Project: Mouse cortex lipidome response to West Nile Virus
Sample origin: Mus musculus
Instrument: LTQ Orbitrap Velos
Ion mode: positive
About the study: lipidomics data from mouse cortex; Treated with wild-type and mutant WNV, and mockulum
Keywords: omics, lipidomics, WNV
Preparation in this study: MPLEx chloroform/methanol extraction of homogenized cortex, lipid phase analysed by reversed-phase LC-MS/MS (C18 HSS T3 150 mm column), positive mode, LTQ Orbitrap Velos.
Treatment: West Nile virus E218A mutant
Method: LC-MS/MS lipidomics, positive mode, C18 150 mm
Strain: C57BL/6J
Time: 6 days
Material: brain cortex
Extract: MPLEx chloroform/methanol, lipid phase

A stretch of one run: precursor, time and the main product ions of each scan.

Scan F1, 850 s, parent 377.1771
strong (>30%): 321.1151 377.1777
medium (5-30%): 264.0497 265.0518 320.1122
weak (<5%): 117.0697 240.2678 263.0460 319.1077

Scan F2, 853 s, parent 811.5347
strong (>30%): 713.5305 794.5876
medium (5-30%): 207.9711 431.2570 487.2885 604.6117 793.5721
weak (<5%): 177.0387 184.0571 185.1145 220.8516 265.1066 290.1435 325.1928 335.3628 353.3043 375.1867 424.3424 467.3679 486.3731 558.4384 619.6439 626.7527 662.5203 674.7521 693.1949 701.9709 706.5598 714.1716 724.1339 739.3270 752.5526 769.5494 773.1410 773.8888 784.0699

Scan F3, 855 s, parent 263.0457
strong (>30%): 245.2462
medium (5-30%): 121.1032 163.1448 165.1129 189.1745 205.2514
weak (<5%): 109.0718 119.0822 135.0036 147.0781 161.0991 175.2231 217.2710 219.1718 246.1539

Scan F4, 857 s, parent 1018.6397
strong (>30%): 531.2288 532.1897 532.8901 758.5342
medium (5-30%): 325.1463 435.2316 509.3033 511.1981 515.3602 579.1090 594.3156 618.5025 628.5065 655.2797 660.5278 662.6740 663.4927 679.5337 687.4108 689.4905 736.6204 751.2975 754.4532 817.7189 833.5214 904.3108 929.6443 932.9354 947.5320 958.5317 960.6964 991.6621 997.2593 1001.4672 1002.4250 1005.6819

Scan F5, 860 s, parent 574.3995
strong (>30%): 389.3355 529.4260 556.2374
medium (5-30%): 433.3105 487.3953 511.3852 544.0504 557.2716 565.1941 574.3966
weak (<5%): 188.9481 199.0970 259.1478 273.0832 283.3016 291.2239 306.1997 335.3676 361.3582 403.2985 404.1400 418.4031 429.4510 431.3060 449.4249 469.3714 486.4294 493.3622 499.1733 512.3204 516.3117 528.0925 532.4355 538.3628 539.1794 565.9492

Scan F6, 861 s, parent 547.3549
strong (>30%): 184.0730 185.0767 186.0775
medium (5-30%): 187.0806
weak (<5%): 133.0866 184.9200 286.0800 407.7089 420.3819 460.1958 504.8266

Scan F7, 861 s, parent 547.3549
strong (>30%): 505.2027
medium (5-30%): 184.0349 186.1163 425.3746 487.2938 529.4480 530.3417
weak (<5%): 164.0606 185.1129 187.1318 316.2902 406.1925 407.3379 488.2853 502.3128 527.3842 528.7439

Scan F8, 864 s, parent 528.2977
strong (>30%): 385.2482 387.2768
medium (5-30%): 182.1601 321.0336 386.3388 455.4986 510.2765
weak (<5%): 165.1396 174.2070 253.9828 284.0714 388.2419 390.6548 472.1137 501.2722

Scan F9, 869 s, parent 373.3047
strong (>30%): 111.0438 122.0052 187.0957 319.6785 364.2066
medium (5-30%): 92.0719 240.9511 369.0072

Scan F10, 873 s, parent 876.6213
strong (>30%): 859.5470
medium (5-30%): 203.0581 233.0664 261.1063 291.2202 319.1029 349.1949 377.3010 407.2137 435.2192 465.3779 858.6420
weak (<5%): 230.9898 263.1325 273.1470 409.4380 483.2745 493.4084 496.4630 513.0223 523.3958 541.3768 581.5266 609.3720 639.7052 667.2129 675.7843 685.4022 691.5560 778.8849 783.5100 789.6868 815.5398 840.4681 857.7974 860.7361

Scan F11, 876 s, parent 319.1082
strong (>30%): 263.0466 319.1093
weak (<5%): 302.1666

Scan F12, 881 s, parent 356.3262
strong (>30%): 320.3024
medium (5-30%): 274.2771 282.2935 300.0439 306.2957
weak (<5%): 299.0464 310.1689 332.1588

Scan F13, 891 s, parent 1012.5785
strong (>30%): 353.3021 548.2735 951.5193 969.8715 970.8578 994.5652 995.6725
medium (5-30%): 206.1332 216.2097 232.9887 261.1749 292.1821 549.0878 655.4902 660.5198 745.5322 770.4907 777.6411 794.6628 870.7500 871.6149 872.9175 898.9734 914.6058 931.4276 950.6237 952.6506 953.6029 956.5707 965.6652 971.6932 980.6415 982.5546
weak (<5%): 285.9518 416.3486 693.8248

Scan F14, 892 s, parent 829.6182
strong (>30%): 770.4757 811.5184
medium (5-30%): 261.0794 348.2783 421.4846 450.8959 494.2649 503.5367 520.1805 531.7660 534.1094 549.4320 551.4349 567.4429 583.4624 585.2474 630.5936 633.8090 646.5341 663.5707 688.5640 692.2273 711.4160 728.3778 729.5192 732.9105 739.6062 742.7589 750.2385 755.4486 759.0341 764.5261 782.6083 797.6062 812.3704
weak (<5%): 475.1960

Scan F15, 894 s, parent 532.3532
strong (>30%): 375.1714 431.2341
medium (5-30%): 487.2965
weak (<5%): 319.1090 532.3549

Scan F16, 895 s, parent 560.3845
strong (>30%): 487.3590 497.4882 502.3546 542.4877
medium (5-30%): 146.9859 183.9238 197.0960 249.0258 264.0988 271.1206 312.2306 321.0887 335.3582 353.2602 358.3688 372.2475 385.3714 388.2603 398.2940 429.3705 431.3818 460.2406 499.0780 504.4245 515.3807 516.3116 518.3546 525.4147 541.0757 543.4415 550.8085
weak (<5%): 157.0431 339.3067 417.2119 488.5648 500.4988

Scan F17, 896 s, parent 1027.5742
strong (>30%): 385.2330 502.2672 526.2473
medium (5-30%): 361.2680 525.1437
weak (<5%): 386.1441 508.3856 531.3265 904.5015 905.5905 965.5872 966.5267 967.4967 1009.7354

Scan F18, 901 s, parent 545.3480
strong (>30%): 104.1070 184.0730
medium (5-30%): 105.1103 167.9795 185.0768 185.9900 186.0774 485.2033 503.2180 528.3339
weak (<5%): 133.0856 156.9435 236.1102 238.2328 258.8951 291.2310 316.3808 319.0913 344.3136 378.7807 431.2202

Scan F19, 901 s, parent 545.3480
strong (>30%): 485.2199 528.4150
medium (5-30%): 184.0007 185.0412 527.7999 529.3167
weak (<5%): 167.9640 186.1427 208.0744 237.0648 349.3485 388.3381 441.3909 472.2241 515.8276 526.5065

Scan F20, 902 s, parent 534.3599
strong (>30%): 376.1747 377.1774 433.2401
medium (5-30%): 319.1084 320.1125 321.1149 375.1713 432.2378 489.3042
weak (<5%): 99.1080 106.8591 152.9956 157.1669 190.2197 206.0162 221.9838 416.2086

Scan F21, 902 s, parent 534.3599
strong (>30%): 489.3077
medium (5-30%): 432.2836 433.2576 488.3651
weak (<5%): 431.3583 487.6720 490.1369

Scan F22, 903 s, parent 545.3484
strong (>30%): 104.1070 184.0731
medium (5-30%): 105.1103 185.0767 527.3312 545.3420
weak (<5%): 125.0000 258.1112 375.1490 526.3329

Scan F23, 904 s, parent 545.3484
strong (>30%): 526.3566 527.3539
medium (5-30%): 184.0108
weak (<5%): 184.9832 528.3111

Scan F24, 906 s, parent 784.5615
strong (>30%): 643.6532 728.5627 766.9142
medium (5-30%): 298.2961 366.0161 410.7750 436.2558 460.3183 497.6953 499.4346 559.3047 573.4830 614.0940 621.4503 649.6313 704.5616
weak (<5%): 487.2545 750.6471 758.0387

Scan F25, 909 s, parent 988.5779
strong (>30%): 361.1805 624.3413 732.4618 855.2313 927.5007 956.4697 970.5211
medium (5-30%): 292.0103 365.2773 447.1951 776.0819 857.8065

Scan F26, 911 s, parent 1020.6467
strong (>30%): 532.4967 533.3559 817.6459 963.2520 965.6388 975.0736 1012.2383
medium (5-30%): 255.1552 297.8587 331.1254 416.1474 527.3265 534.5065 573.2125 606.1512 625.8097 960.4001 975.9979 978.6239 984.0765 984.7091 997.6774 1001.7245 1002.9280
weak (<5%): 355.9919 376.9021

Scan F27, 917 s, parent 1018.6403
strong (>30%): 531.4036 532.4888
medium (5-30%): 350.0471 464.5029 580.5656 695.4224 746.7515 801.2886 817.1368 884.7201 925.4756 1000.9019
weak (<5%): 603.0359 690.7021 960.7245

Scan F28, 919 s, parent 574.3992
strong (>30%): 389.2921 556.3365
medium (5-30%): 469.2075 487.2674 529.3386
weak (<5%): 270.0228 291.2794 292.3399 315.3731 335.2770 388.4562 403.3629 431.2755 448.2847 449.5226 486.5544 498.2022 511.4232 518.3652 530.2554 532.3249 555.5698 557.3611 558.1093 565.9478

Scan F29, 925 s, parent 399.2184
strong (>30%): 165.1173 316.1297
medium (5-30%): 151.1156 159.0309 170.0859 177.1398 196.1113 219.1046 234.0564 235.0905 249.1848 290.2743 299.7287 317.2645 330.8537 342.2147 353.3135 367.2771 381.2628 382.3600 383.2069
weak (<5%): 106.9261 157.0076 206.1385 327.2191

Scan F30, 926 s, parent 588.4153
strong (>30%): 570.3257
medium (5-30%): 388.2618 447.1249 485.2125 487.4450 488.5172 525.2994 527.1751 543.2151 545.1413 552.3348 553.4337 556.0891 571.3297 579.2491
weak (<5%): 294.2356 307.2691 308.1750 336.2415 349.1101 350.0475 353.2609 362.1905 363.4028 364.3564 400.0984 416.2926 453.0627 465.7525 470.4921 473.3144 489.4091 514.1778 515.2053 517.4014 518.5057

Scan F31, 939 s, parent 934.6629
strong (>30%): 916.6154 917.6216
medium (5-30%): 202.9790 233.0487 261.0728 291.1654 319.0984 349.2397 377.1973 407.3033 465.2901 523.4838 639.3773 832.4268 898.6187
weak (<5%): 230.9697 435.2693 483.3834 493.3329 522.8735 541.5311 551.2383 581.4283 609.4779 667.5316 674.6702 685.4737 697.3994 730.3582 749.6910 755.5546 815.4492 841.6251 872.6479 876.5278 889.5406

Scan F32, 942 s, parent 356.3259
strong (>30%): 320.3109
medium (5-30%): 311.2114 338.2537 339.1718
weak (<5%): 169.9834 238.1757 249.2825 256.0352 266.2256 267.0723 274.1463 279.3288 298.3124 310.3120 311.8630 325.3676 328.1887 340.0259

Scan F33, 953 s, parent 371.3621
strong (>30%): 259.0741 280.1961 308.2538 326.2058 353.2060 355.0114
medium (5-30%): 128.9303 147.0324 241.1235 291.1346 295.1271 298.2400 325.2640 328.9843 354.3714
weak (<5%): 111.1206 135.0514 177.0497 194.9548 227.1250 242.9376 265.2389 268.2543 269.0456 271.2083 281.0944 283.2450 290.2687 297.2304 299.2728 309.1722 311.0294 315.2743 327.1784 335.2899 355.8734

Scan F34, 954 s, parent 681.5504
strong (>30%): 277.2712 282.2267 294.2370 328.2611 352.3541 384.2887 605.4997 623.4642 663.5300 681.5577
medium (5-30%): 172.1986 184.1055 195.1252 197.9649 212.1971 259.2646 261.2583 276.2717 278.2428 284.1991 296.3209 310.2842 320.2052 353.2447 368.3232 379.1501 398.3624 449.4000 496.4315 497.4973 525.6155 581.4297 587.5446 621.2452 664.5519 672.5838

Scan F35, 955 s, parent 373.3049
strong (>30%): 187.1485 227.1805 341.1660 355.2062 356.1706 357.0546
medium (5-30%): 92.8971 136.9574 153.1093 169.1064 177.1800 179.2070 229.9460 235.1103 240.9741 245.2789 247.2284 256.0257 282.2865 285.1627 289.2063 291.0329 317.0511 328.9514 337.2633
weak (<5%): 296.1414

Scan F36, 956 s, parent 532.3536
strong (>30%): 375.1714 431.2340
medium (5-30%): 487.2966 532.3554
weak (<5%): 319.1091

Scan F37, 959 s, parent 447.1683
strong (>30%): 258.9781 335.0504 391.0437
medium (5-30%): 177.0162 215.1614 223.0100 271.1815 279.0255 428.2400 429.2797 430.3718
weak (<5%): 98.9735 112.9906 141.1576 159.0630 165.0469 175.1076 187.1188 189.1694 192.9932 205.0695 216.1391 241.0229 243.0906 245.1393 280.0566 289.1378 293.2665 297.0393 336.0787 387.0287 392.1335 412.3325 431.2305 437.8400

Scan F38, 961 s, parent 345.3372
strong (>30%): 233.0836 328.2634
medium (5-30%): 204.0564 262.1343 328.1834
weak (<5%): 188.9731 201.1606 206.0698 297.8071 327.1779 327.2314 329.2666

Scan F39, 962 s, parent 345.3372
strong (>30%): 233.0084 327.2756 328.3209
medium (5-30%): 73.0534 155.1640 179.0846 183.9940 193.8467 197.0437 200.1003 203.0926 207.9404 217.0939 229.2737 236.8506 273.1989 282.0465 289.1799 299.2040 300.2220 301.2138 302.8272 304.2773 307.2597 313.2060
weak (<5%): 280.2866 329.2337

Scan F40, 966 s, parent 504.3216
strong (>30%): 486.3216 487.3233
medium (5-30%): 361.3898 362.3581 363.2642
weak (<5%): 271.2565 289.2720 332.3605 441.3231 443.2215 459.4158 461.2986 484.3425
